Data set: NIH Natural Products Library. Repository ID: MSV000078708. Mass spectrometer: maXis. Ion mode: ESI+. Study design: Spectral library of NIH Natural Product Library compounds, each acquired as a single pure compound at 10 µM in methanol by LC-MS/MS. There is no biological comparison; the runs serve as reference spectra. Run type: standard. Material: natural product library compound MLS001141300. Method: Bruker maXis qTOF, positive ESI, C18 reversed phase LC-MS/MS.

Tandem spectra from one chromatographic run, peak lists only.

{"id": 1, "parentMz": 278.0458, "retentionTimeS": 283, "ms2": [[130.0674,100],[142.0689,27],[145.0031,22],[145.0391,23],[148.0628,23],[155.0280,23],[157.0468,21],[162.0646,25],[172.0497,25],[174.0868,22],[180.0294,24],[189.0783,22],[189.1002,30],[189.7961,25],[190.0950,24],[203.0127,24],[217.1046,23],[218.0059,33],[218.0930,40],[219.1022,22],[221.0283,24],[234.9588,27],[236.0109,29],[247.0387,24],[254.0194,29],[263.0306,22],[263.0661,22],[274.0803,24]]}

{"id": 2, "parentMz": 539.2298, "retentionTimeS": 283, "ms2": [[147.0561,19],[163.1230,10],[181.0723,7],[188.0729,9],[189.1023,7],[210.0505,7],[213.0999,11],[217.0984,25],[218.0978,7],[225.0384,9],[227.0807,100],[228.0815,6],[243.0396,10],[257.0886,12],[260.1766,7],[281.0976,7],[288.1697,40],[299.1132,8],[310.1539,66],[338.1360,10],[342.1050,10],[352.1272,17],[356.1594,100],[357.1591,15],[360.1217,10],[514.2141,9],[515.2202,6],[532.2169,8]]}

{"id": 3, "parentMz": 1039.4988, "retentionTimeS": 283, "ms2": [[119.0596,2],[130.0653,3],[147.0558,5],[163.1240,6],[188.0677,3],[189.1063,2],[191.1156,3],[205.0981,2],[217.0974,15],[218.1031,7],[260.1764,9],[261.1756,3],[284.1372,6],[288.1714,100],[289.1737,14],[316.1676,60],[317.1699,17],[318.1682,3],[330.1457,5],[331.1495,2]]}

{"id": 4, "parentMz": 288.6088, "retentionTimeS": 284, "ms2": [[103.0561,39],[108.0739,42],[119.0628,49],[126.9791,47],[130.0638,100],[133.0195,56],[133.0380,46],[133.0814,98],[158.9807,56],[162.0899,50],[163.1244,57],[165.1347,56],[171.0357,44],[175.0492,42],[185.0063,53],[187.0123,42],[188.0043,41],[199.0758,68],[205.0879,61],[213.1026,61],[229.0635,51],[233.0651,54],[240.9949,48],[247.0069,63],[261.0625,64],[277.0703,49],[286.2759,42],[287.0981,57]]}

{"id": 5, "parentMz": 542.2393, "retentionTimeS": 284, "ms2": [[130.0670,4],[132.0817,4],[147.0548,7],[163.1231,8],[182.0587,9],[209.0372,4],[210.0527,14],[213.1001,7],[217.0956,9],[218.0940,7],[227.0795,100],[228.0815,17],[257.0901,13],[258.0928,5],[260.1777,4],[288.1725,19],[299.1076,7],[310.1524,40],[311.1563,13],[324.1004,5],[342.1141,8],[352.1270,21],[353.1295,7],[355.1765,6],[356.1587,57],[357.1635,17],[514.2106,6],[542.2375,55]]}

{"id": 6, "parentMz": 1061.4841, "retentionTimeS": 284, "ms2": [[227.0805,28],[228.0833,4],[288.1716,2],[310.1557,7],[338.1507,2],[352.1263,4],[356.1587,8],[357.1601,2],[542.2390,100],[543.2421,30],[544.2426,5]]}

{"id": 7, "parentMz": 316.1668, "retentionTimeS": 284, "ms2": [[95.9322,25],[106.0311,36],[119.0602,77],[130.0665,75],[133.0392,100],[133.0745,42],[134.0475,33],[134.8298,24],[135.0551,41],[142.0631,35],[147.0578,81],[156.0606,45],[159.9911,33],[161.0391,23],[162.0722,27],[162.1101,40],[163.1207,48],[185.0686,51],[188.8567,32],[189.1030,30],[217.0964,58],[217.9940,29],[223.0212,30],[244.0292,38],[255.0387,41],[279.0516,32],[281.0800,27],[286.0738,41]]}

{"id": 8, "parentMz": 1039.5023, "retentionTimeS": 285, "ms2": [[147.0525,3],[163.1228,4],[188.0733,4],[217.0984,13],[218.0983,3],[260.1743,5],[284.1391,4],[285.1445,3],[288.1725,100],[289.1748,19],[316.1667,57],[317.1692,16],[318.1759,2],[330.1444,4],[331.1452,3],[542.2397,2]]}

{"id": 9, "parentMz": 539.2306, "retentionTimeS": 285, "ms2": [[147.0577,7],[159.0890,6],[163.1233,7],[182.0580,6],[188.0668,7],[189.1027,7],[210.0538,11],[213.0962,6],[217.0959,11],[225.0358,10],[227.0800,100],[228.0822,7],[257.0897,9],[260.1751,11],[279.0572,6],[288.1699,25],[289.1776,16],[310.1516,28],[311.1566,8],[324.1053,9],[342.1157,8],[352.1296,21],[356.1594,62],[357.1721,6],[360.1208,6],[514.2114,12],[515.2136,6],[532.2291,9]]}

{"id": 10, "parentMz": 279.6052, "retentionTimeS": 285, "ms2": [[103.0564,47],[108.0470,30],[111.9145,27],[115.8458,30],[119.0618,26],[123.9672,32],[130.0294,30],[130.0667,100],[131.0151,32],[131.0663,35],[135.0494,24],[141.0685,23],[145.0894,25],[159.0710,23],[178.9867,25],[193.0242,23],[196.1911,24],[197.0702,26],[203.0121,30],[205.0280,23],[217.0870,24],[218.0005,53],[221.0253,24],[222.0177,26],[227.0466,26],[245.0638,35],[271.0441,29],[272.0313,29]]}

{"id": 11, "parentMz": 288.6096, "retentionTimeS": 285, "ms2": [[103.0520,18],[106.0578,16],[119.0600,28],[128.0511,13],[130.0658,100],[133.0382,14],[135.0600,15],[143.0710,13],[147.0527,14],[160.0666,15],[163.1229,42],[173.1024,18],[184.0438,13],[191.0126,13],[193.0177,13],[195.9765,12],[197.0535,16],[210.9927,13],[211.0448,13],[214.0217,14],[216.9990,13],[228.2319,13],[249.0008,19],[249.0322,12],[265.0778,13],[275.0399,13],[279.0622,14],[280.0771,17]]}

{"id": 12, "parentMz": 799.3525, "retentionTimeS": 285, "ms2": [[148.0595,12],[163.1248,19],[181.0760,15],[188.0679,25],[217.1000,26],[227.0823,31],[260.1740,31],[288.1721,100],[289.1739,32],[310.1490,12],[316.1685,25],[317.1616,12],[342.1139,21],[356.1651,29],[514.2132,27],[532.2282,14],[533.2385,13],[539.2297,46],[539.7278,16],[540.2397,13],[542.2390,91],[543.2333,30],[558.2003,26],[560.2015,20],[576.2161,41],[577.2223,12],[580.1865,14],[594.6558,13]]}

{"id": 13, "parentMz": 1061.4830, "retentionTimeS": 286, "ms2": [[96.0081,3],[182.0566,2],[210.0519,3],[227.0808,52],[228.0820,8],[257.0893,2],[288.1704,7],[310.1526,9],[311.1543,4],[316.1649,2],[338.1462,5],[352.1235,10],[353.1245,3],[356.1581,19],[357.1617,3],[358.1653,2],[539.7305,3],[542.1455,2],[542.2374,100],[543.2402,36],[544.2383,7],[545.2591,2],[562.2130,2],[564.2126,2],[564.2453,2]]}

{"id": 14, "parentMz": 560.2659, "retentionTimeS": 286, "ms2": [[98.9873,4],[120.0802,4],[130.0678,3],[131.0748,4],[137.0737,4],[143.0725,6],[159.0692,10],[165.9206,3],[172.0684,3],[174.0913,100],[175.0943,12],[176.1013,3],[193.0894,3],[202.0945,3],[213.1053,4],[214.0964,49],[214.1409,5],[215.1004,16],[238.0714,3],[289.1725,3],[324.1061,3],[347.1391,3],[387.1824,23],[388.1923,12],[389.1940,4],[412.1729,4],[414.0822,3],[560.2664,12]]}

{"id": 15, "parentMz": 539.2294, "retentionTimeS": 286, "ms2": [[133.0436,14],[147.0572,13],[174.0929,13],[181.0753,8],[182.0584,17],[189.1012,13],[210.0482,18],[217.0947,10],[218.0974,14],[227.0810,100],[228.0821,19],[257.0893,21],[258.0413,8],[260.1708,11],[288.1726,64],[310.1548,49],[311.1535,11],[316.1646,11],[324.0966,11],[338.1432,8],[352.1257,27],[353.1419,10],[356.1583,81],[357.1567,13],[360.1190,12],[442.5027,9],[514.2025,16],[533.2099,9]]}

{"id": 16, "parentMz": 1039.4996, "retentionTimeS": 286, "ms2": [[128.0487,20],[135.9897,18],[138.1313,15],[156.9842,19],[158.9002,15],[163.1154,15],[203.8383,20],[217.0970,15],[219.1001,17],[224.8109,22],[236.0857,17],[236.2355,17],[282.0149,16],[286.0264,18],[288.1721,100],[289.1714,49],[290.1680,15],[316.1638,76],[330.1367,44],[387.1568,16],[478.1083,18],[525.1680,17],[532.2155,15],[565.2146,27],[580.2131,16],[603.6287,17],[692.2596,15],[732.6453,15]]}

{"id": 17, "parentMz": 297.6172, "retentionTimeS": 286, "ms2": [[98.1179,48],[109.0983,31],[128.0487,35],[130.0641,100],[131.0686,35],[139.8230,35],[142.0345,34],[147.0641,34],[149.9894,40],[157.0067,32],[158.0534,32],[159.0688,33],[175.0122,44],[180.0372,39],[204.9395,35],[218.0031,38],[221.9819,47],[236.0132,38],[259.0398,35],[261.0553,40],[265.0807,43],[275.0694,39],[278.9982,37],[279.0645,59],[281.0859,47],[283.0887,37],[288.1003,33],[291.0875,49]]}

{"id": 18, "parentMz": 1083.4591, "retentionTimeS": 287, "ms2": [[101.9457,43],[121.0614,63],[219.0854,37],[374.0989,35],[415.2818,41],[416.1868,32],[522.2303,38],[564.2106,100],[565.2160,42],[592.1100,33],[601.1423,30],[632.9336,31],[647.0970,37],[674.7147,39],[698.2526,30],[718.0923,37],[750.1326,33],[771.0557,34],[784.8391,29],[822.7491,64],[840.4779,35],[843.5619,36],[856.2629,29],[893.5485,48],[902.5604,38],[944.0623,31],[969.8710,35],[982.9620,36]]}

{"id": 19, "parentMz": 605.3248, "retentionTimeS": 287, "ms2": [[105.0068,16],[107.9870,16],[121.0615,18],[133.0561,20],[146.0643,17],[160.0741,18],[166.8089,22],[171.1059,24],[174.0932,100],[175.0623,15],[175.0926,38],[176.0987,17],[186.0877,33],[187.0896,33],[197.0369,18],[200.9983,17],[202.1059,30],[213.0996,15],[215.1176,68],[216.1203,18],[217.1279,19],[221.1377,15],[311.1472,21],[406.6760,16],[432.2405,31],[435.9460,16],[447.8360,16],[589.4158,17]]}

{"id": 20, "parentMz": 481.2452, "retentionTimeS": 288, "ms2": [[107.0748,46],[118.9792,43],[132.9850,50],[136.0760,41],[144.0818,49],[147.0556,48],[163.1223,61],[169.9883,47],[174.0473,42],[189.1060,88],[217.0918,82],[227.1507,42],[236.1622,44],[245.1060,40],[250.1796,100],[251.1797,73],[261.1166,41],[263.0466,35],[265.1674,50],[290.8738,43],[301.0875,36],[329.0386,35],[334.1232,51],[336.1691,45],[350.8924,37],[396.0896,36],[409.4863,38],[426.9587,38]]}

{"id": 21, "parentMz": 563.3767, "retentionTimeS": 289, "ms2": [[145.0559,7],[152.9214,6],[156.0731,7],[160.0742,12],[161.9203,8],[163.1306,8],[173.0825,6],[174.0917,18],[178.0800,6],[189.0921,7],[199.0713,7],[203.0863,7],[206.0467,7],[214.1004,6],[217.0958,8],[217.1164,6],[223.0332,7],[240.0782,6],[355.1595,6],[364.0057,7],[388.9686,6],[414.1435,6],[420.9882,7],[482.0031,6],[488.5664,6],[499.8532,6],[554.4460,9],[563.3765,100]]}

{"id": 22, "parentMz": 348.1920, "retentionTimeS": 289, "ms2": [[98.0570,31],[107.0620,28],[119.0618,49],[130.0644,33],[133.0425,40],[135.0569,73],[135.1513,19],[137.1830,22],[147.0522,45],[148.0558,39],[159.0636,31],[161.0338,23],[163.1224,100],[164.9429,18],[170.0403,27],[174.0841,21],[179.0481,36],[189.1014,37],[217.0929,31],[245.0657,27],[246.9012,32],[250.1895,27],[261.0911,38],[279.0832,23],[288.1649,33],[290.1244,19],[329.2555,30],[332.3433,20]]}

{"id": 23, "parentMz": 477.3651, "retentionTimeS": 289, "ms2": [[136.8223,12],[142.9803,12],[143.0755,15],[160.0742,22],[163.1026,19],[174.0842,25],[206.8847,12],[218.0735,19],[226.0992,12],[249.7521,13],[250.1800,100],[251.1829,28],[252.9200,17],[268.0967,18],[277.1466,18],[283.9370,13],[317.1301,12],[344.1180,9],[352.9724,27],[399.1219,10],[422.1528,13],[475.2931,16]]}

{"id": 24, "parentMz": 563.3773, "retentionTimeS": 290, "ms2": [[130.0679,2],[162.0975,2],[174.0927,14],[186.0907,3],[201.1141,2],[214.0973,4],[216.1163,4],[228.1130,2],[229.1077,3],[237.1543,3],[273.1288,2],[298.0733,2],[327.7979,3],[329.8840,3],[340.3366,2],[355.7371,3],[387.1755,3],[388.1485,3],[390.2019,2],[405.1123,3],[416.8614,2],[429.2690,2],[452.1806,2],[458.7813,2],[466.1258,2],[488.3331,2],[492.0698,2],[563.3758,100]]}

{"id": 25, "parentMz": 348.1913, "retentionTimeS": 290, "ms2": [[107.0645,28],[108.0705,80],[119.0597,17],[121.9764,14],[122.0534,32],[133.0366,38],[134.0774,50],[135.0540,35],[146.1004,32],[147.0574,46],[161.0602,43],[161.1058,42],[163.1232,100],[164.1183,24],[175.0939,34],[177.9259,17],[179.0500,18],[189.1026,36],[190.1087,41],[217.0984,31],[218.1880,45],[244.0882,44],[244.9441,27],[245.0469,27],[288.1644,35],[289.1758,28],[314.9434,23],[335.1209,22]]}

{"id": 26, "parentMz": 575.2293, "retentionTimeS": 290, "ms2": [[115.0533,30],[145.0654,25],[174.0924,74],[196.0629,25],[204.1057,23],[225.1036,50],[228.1138,45],[235.0869,29],[253.0988,91],[254.1005,23],[267.1199,23],[327.1028,26],[344.1216,27],[344.7791,24],[356.2366,24],[357.1199,24],[369.0887,31],[376.1520,27],[385.1418,24],[386.1357,30],[386.1669,23],[388.1132,25],[396.8348,24],[399.1814,24],[401.2638,25],[402.1973,23],[428.1576,41],[575.2321,100]]}

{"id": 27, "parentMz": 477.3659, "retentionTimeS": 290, "ms2": [[102.1187,12],[122.0644,14],[144.9360,8],[145.1038,13],[160.0691,11],[173.0955,10],[174.0920,9],[189.1002,15],[194.9025,10],[200.0655,11],[204.1028,13],[222.9647,12],[226.0991,11],[250.1776,100],[251.1771,11],[253.0402,12],[253.1795,12],[263.1338,13],[266.1287,13],[296.1111,13],[297.0091,10],[310.9016,16],[325.9196,13],[362.8862,10],[371.2522,8],[374.1531,14],[414.1959,10],[475.3276,8]]}

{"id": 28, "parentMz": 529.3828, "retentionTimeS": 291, "ms2": [[124.1185,50],[140.1391,38],[141.1489,42],[156.1352,38],[160.0792,49],[174.0888,92],[178.0772,42],[180.1041,45],[221.1141,37],[233.0590,50],[250.1736,37],[265.3143,38],[331.1142,50],[336.9707,51],[338.8695,36],[342.2643,93],[343.2628,100],[358.1512,52],[359.1425,64],[361.7535,41],[395.8482,41],[404.1074,44],[450.0163,42],[464.3743,38],[473.2860,45],[483.3913,37],[484.3433,43],[529.3876,86]]}

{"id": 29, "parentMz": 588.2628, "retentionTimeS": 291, "ms2": [[130.0679,30],[130.9433,26],[131.0732,31],[147.0812,28],[159.0754,37],[160.0691,33],[174.0939,53],[175.0307,28],[197.0758,32],[214.1003,38],[242.0923,100],[243.0935,31],[247.9529,35],[342.8490,33],[357.1613,36],[365.1494,27],[372.1654,33],[397.1243,26],[413.1556,39],[415.1767,37],[416.1628,27],[417.1947,36],[425.1307,30],[433.8999,32],[456.8225,33],[472.8748,30],[546.2981,30],[557.3128,28]]}

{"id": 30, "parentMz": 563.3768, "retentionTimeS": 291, "ms2": [[102.9549,2],[115.0530,2],[158.9754,2],[159.0702,7],[160.0760,5],[174.0900,20],[175.0969,5],[184.0625,2],[198.1303,2],[199.0914,4],[201.1002,4],[213.0981,4],[215.1264,2],[216.1116,8],[217.1179,2],[228.1100,6],[241.1043,2],[297.0910,3],[300.1554,2],[330.1439,2],[362.1784,2],[372.1737,3],[389.1988,5],[390.1817,3],[395.4003,2],[428.7491,2],[561.4874,2],[563.3770,100]]}

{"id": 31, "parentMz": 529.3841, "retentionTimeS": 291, "ms2": [[123.1155,88],[124.1178,27],[140.1420,42],[159.0683,64],[165.0679,56],[174.0775,54],[184.1300,42],[185.0683,43],[226.1826,48],[232.9918,40],[250.1796,37],[286.8853,29],[317.1296,34],[331.1174,61],[334.8109,24],[342.2661,35],[388.1323,28],[392.8597,47],[405.2319,20],[411.3124,38],[450.8478,44],[460.8207,23],[479.1139,30],[482.3801,100],[482.4143,36],[483.3901,75],[485.3375,38],[526.2950,16]]}

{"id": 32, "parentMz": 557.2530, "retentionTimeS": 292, "ms2": [[103.0620,18],[127.0574,17],[132.0752,14],[133.1478,19],[142.0629,13],[159.0733,13],[170.0607,15],[174.0655,17],[174.0923,45],[175.0941,13],[188.0996,17],[241.9254,13],[243.0070,17],[244.1066,14],[251.1249,13],[253.1063,17],[255.0765,15],[263.1077,15],[292.9001,15],[309.0966,19],[372.1483,14],[378.1323,13],[384.1689,100],[385.1675,71],[425.8773,15],[427.7153,13],[503.8784,17],[522.5758,14]]}

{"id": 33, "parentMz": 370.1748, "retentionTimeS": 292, "ms2": [[130.0632,47],[133.1019,47],[143.0776,47],[152.8547,57],[152.9556,15],[158.9353,50],[159.0733,58],[164.1589,43],[174.0929,100],[175.0569,53],[175.1253,15],[177.8221,18],[178.0053,17],[185.0737,38],[192.0922,53],[196.1351,61],[279.8364,38],[284.1444,40],[298.9085,42],[308.1840,40],[315.0878,68],[325.0180,7],[344.1506,53]]}

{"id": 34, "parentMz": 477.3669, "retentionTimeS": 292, "ms2": [[99.0526,20],[112.9569,21],[141.9514,24],[160.0739,16],[161.0802,19],[174.0944,41],[175.0990,18],[176.0774,27],[201.0997,14],[207.1134,18],[210.9086,25],[234.8975,20],[250.1776,100],[251.1795,18],[253.0652,22],[286.8482,20],[344.1211,14],[352.0264,23],[362.0067,13],[363.1664,18],[367.0644,29],[369.1149,20],[372.1573,18],[374.1796,21],[418.1459,16],[437.1931,17],[438.1258,20],[457.8732,18]]}

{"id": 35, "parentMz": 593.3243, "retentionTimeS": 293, "ms2": [[130.0613,6],[131.0730,11],[143.0729,5],[159.0667,7],[161.0803,6],[162.0923,7],[174.0916,100],[175.0967,28],[191.1225,12],[193.1226,5],[201.1060,8],[203.1160,24],[204.1311,7],[218.1320,7],[325.1868,6],[330.1368,5],[344.1250,5],[365.1909,5],[391.2206,6],[421.2735,7],[425.0934,6],[425.9227,7],[453.0271,5],[484.0627,6],[496.1927,6],[553.2134,7],[591.3596,6],[593.3232,15]]}

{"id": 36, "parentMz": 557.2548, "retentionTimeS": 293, "ms2": [[128.0623,15],[158.9655,15],[159.0663,36],[174.0917,71],[175.0920,19],[205.0905,17],[212.1041,19],[215.0914,15],[216.1113,15],[264.7989,15],[333.1996,20],[347.1480,16],[348.1797,19],[361.0835,16],[369.1572,38],[372.1398,15],[373.1320,18],[384.1694,100],[385.1348,16],[385.1713,38],[387.1769,15],[399.1373,15],[401.1279,17],[401.1997,15],[410.1630,18],[414.1384,16],[427.1929,17],[511.1826,14]]}

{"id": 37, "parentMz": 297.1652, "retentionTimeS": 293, "ms2": [[115.0245,19],[117.0625,28],[130.0701,23],[131.0745,87],[132.0776,30],[140.0490,30],[140.9951,23],[143.0749,26],[147.0883,26],[149.0961,25],[157.9108,26],[158.0634,17],[158.9328,25],[159.0689,23],[160.0703,23],[161.0854,25],[162.1024,24],[172.1018,21],[174.0900,100],[175.0938,39],[178.0957,24],[192.8848,26],[199.0812,23],[201.0970,22],[203.9293,18],[227.0636,27],[236.0123,33],[248.1565,24]]}

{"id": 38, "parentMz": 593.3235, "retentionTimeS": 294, "ms2": [[122.0577,19],[132.9850,19],[133.0860,15],[145.0198,17],[160.0665,17],[174.0473,21],[174.0905,100],[175.0954,17],[203.1239,23],[224.1400,17],[240.2322,21],[250.1830,27],[255.1085,15],[301.9065,15],[336.8317,23],[339.9327,19],[341.1594,21],[346.1440,14],[352.9347,15],[373.1219,15],[374.1376,16],[383.1183,14],[418.2643,15],[419.8166,14],[423.9085,19],[467.0241,16],[575.2144,17],[591.3066,14]]}

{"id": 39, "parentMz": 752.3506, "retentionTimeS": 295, "ms2": [[130.0634,44],[160.0746,58],[174.0914,64],[175.0914,100],[201.0660,53],[211.0852,47],[215.0740,54],[236.1500,47],[239.0823,54],[253.0971,53],[254.0383,47],[326.9048,48],[358.1642,70],[360.1728,48],[363.1505,47],[363.2047,57],[396.2005,52],[398.1520,47],[401.1760,50],[403.1476,55],[403.1876,45],[513.0836,55],[533.2447,51],[537.5413,57],[562.2358,49],[576.2698,49],[749.3469,66],[750.3391,95]]}

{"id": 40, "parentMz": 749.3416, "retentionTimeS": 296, "ms2": [[107.9663,19],[143.0778,21],[166.0668,21],[174.0525,72],[174.0703,19],[174.0918,100],[175.0930,38],[214.9719,20],[225.0647,23],[239.0815,38],[309.1528,20],[358.1490,37],[362.1358,21],[373.1219,22],[386.1888,29],[398.8036,19],[401.1680,34],[412.1712,51],[413.1716,22],[435.1318,20],[459.8475,23],[559.2453,20],[577.2388,34],[577.2772,20],[606.4390,25],[720.2596,20],[747.2877,23],[749.3328,32]]}

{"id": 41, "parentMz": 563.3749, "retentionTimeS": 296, "ms2": [[99.0864,27],[111.0906,24],[125.1021,22],[128.9537,26],[173.9974,20],[174.0555,100],[174.0913,56],[185.0495,21],[225.0707,21],[302.3216,21],[303.1180,18],[315.1234,22],[321.9077,31],[329.1180,17],[345.1634,18],[357.1235,19],[373.1200,25],[374.1166,22],[380.8582,18],[388.2660,17],[389.0861,20],[398.1599,22],[414.1412,20],[435.1443,18],[459.8433,18],[561.3182,20],[561.3661,22],[563.3784,94]]}

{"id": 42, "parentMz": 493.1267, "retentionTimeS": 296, "ms2": [[136.0806,28],[144.0770,30],[153.1503,37],[174.0919,32],[174.9043,38],[186.0934,43],[194.0891,28],[229.9730,34],[242.0858,74],[264.1905,34],[267.2434,45],[321.0063,44],[325.2767,32],[339.0152,38],[339.8520,49],[341.0109,100],[347.1667,27],[348.9992,29],[351.9968,56],[367.0076,34],[368.9929,31],[369.9225,30],[370.0029,39],[380.0289,49],[406.0475,70],[407.0728,72],[408.0600,69],[491.3210,35]]}

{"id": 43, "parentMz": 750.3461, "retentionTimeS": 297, "ms2": [[120.0148,15],[134.0636,16],[155.1196,15],[174.0542,17],[174.0906,100],[174.1550,14],[175.0932,61],[176.0644,16],[186.0947,24],[189.1084,16],[197.0646,16],[213.1006,17],[239.0845,46],[270.1306,15],[315.1058,15],[334.1669,27],[334.8804,19],[358.1599,18],[359.1642,17],[362.1579,22],[372.1308,25],[387.1520,23],[398.1497,21],[413.1716,20],[414.1664,16],[560.2152,19],[576.2509,28],[750.3399,32]]}

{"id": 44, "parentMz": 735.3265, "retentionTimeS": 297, "ms2": [[141.0614,15],[148.0773,13],[159.0659,24],[160.0794,19],[174.0525,13],[174.0904,100],[175.0965,16],[176.0987,13],[204.0857,15],[207.7758,13],[216.1144,15],[258.1022,20],[344.1479,13],[368.1396,13],[383.1521,15],[386.1562,20],[387.1399,15],[398.1515,20],[399.1534,15],[401.1521,13],[437.4849,16],[502.3076,16],[514.2429,14],[515.2272,15],[528.2241,13],[546.2183,21],[560.2229,15],[732.6457,14]]}

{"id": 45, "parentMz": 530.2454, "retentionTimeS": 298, "ms2": [[119.0605,16],[120.0810,16],[133.0399,22],[135.0561,32],[146.0607,22],[147.0554,79],[148.0599,16],[161.0340,22],[161.0700,10],[163.1234,63],[164.1248,11],[175.0867,12],[179.0446,19],[189.1035,40],[191.1173,14],[202.0594,7],[217.0972,100],[218.1027,10],[244.1093,54],[245.1147,14],[265.1684,11],[293.1273,10],[293.1651,10],[308.1760,28],[309.1818,9],[336.1719,57],[337.1729,21],[338.1829,8]]}

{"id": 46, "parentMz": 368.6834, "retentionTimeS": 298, "ms2": [[116.0536,21],[120.0824,21],[130.0588,18],[130.9342,25],[132.0799,20],[134.0474,16],[140.0444,21],[142.0725,17],[144.0507,16],[158.0559,21],[159.0659,25],[174.0914,100],[175.0929,18],[175.1150,29],[199.0813,18],[221.1229,16],[234.9679,19],[245.0686,18],[270.9457,19],[283.8026,23],[295.1460,17],[298.0973,20],[312.0642,17],[333.0981,18],[346.1514,29],[347.1519,17],[348.1613,22],[356.1426,18]]}

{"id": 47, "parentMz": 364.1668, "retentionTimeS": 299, "ms2": [[107.0356,42],[107.0592,36],[108.0635,42],[119.0619,54],[120.0605,27],[133.0375,60],[135.0544,33],[146.0907,33],[147.0547,63],[148.0503,28],[159.0709,33],[161.0334,44],[162.0315,37],[163.1257,43],[174.0577,27],[175.1280,27],[177.0852,36],[178.9174,44],[179.0468,32],[189.1057,44],[192.1199,55],[209.0543,29],[217.1025,37],[227.0569,35],[244.1117,100],[261.0457,27],[308.2016,44],[355.1252,27]]}

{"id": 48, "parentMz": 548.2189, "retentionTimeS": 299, "ms2": [[121.0868,4],[147.0558,12],[161.0314,5],[163.1240,11],[175.0862,4],[188.0674,10],[189.1020,5],[202.0169,3],[213.1013,8],[214.0508,7],[217.0980,13],[236.0073,4],[244.1090,12],[257.0929,8],[290.0798,8],[308.1790,7],[333.0951,4],[336.1725,10],[337.1677,5],[358.1536,100],[359.1524,16],[361.1150,15],[386.1479,28],[387.1484,5],[392.1264,8],[404.1595,84],[405.1628,18],[523.2038,5]]}

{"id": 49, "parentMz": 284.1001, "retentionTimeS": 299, "ms2": [[119.0605,50],[120.0802,34],[130.0701,100],[136.0596,30],[136.1595,37],[142.0487,46],[146.0979,40],[147.0545,54],[163.1162,39],[163.1431,25],[170.9206,34],[174.0892,35],[186.0390,53],[190.0180,75],[191.0125,30],[191.1198,37],[202.0153,43],[206.0465,42],[211.0533,25],[211.1111,42],[218.0056,40],[223.0269,32],[224.0222,38],[226.0809,36],[249.1105,45],[262.0564,39],[263.0723,43],[281.0852,43]]}

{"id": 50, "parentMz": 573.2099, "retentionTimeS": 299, "ms2": [[103.9651,18],[148.0600,16],[156.9718,18],[172.0757,14],[174.0866,18],[210.0529,23],[226.2216,14],[233.0679,19],[235.0473,31],[235.1081,23],[236.0520,32],[238.1882,16],[241.0317,15],[251.0903,32],[267.2921,15],[279.0081,15],[296.1006,17],[309.1212,18],[315.1551,15],[351.1421,15],[383.1034,84],[385.1070,17],[385.1567,16],[392.0713,14],[525.2274,20],[544.2296,17],[571.2305,15],[573.2036,100]]}

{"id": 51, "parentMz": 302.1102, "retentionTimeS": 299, "ms2": [[103.0519,59],[107.0582,30],[108.0677,47],[133.0459,50],[134.0105,24],[136.0179,27],[143.0206,23],[155.0465,24],[157.0266,24],[159.0128,32],[163.1237,87],[173.1091,22],[175.0174,33],[179.0421,25],[184.0599,23],[185.0129,24],[187.9932,22],[189.0590,48],[190.0193,37],[204.0323,42],[207.0361,24],[209.0456,21],[217.9986,100],[222.0445,35],[229.0336,25],[236.0101,35],[261.0621,27],[270.0978,22]]}
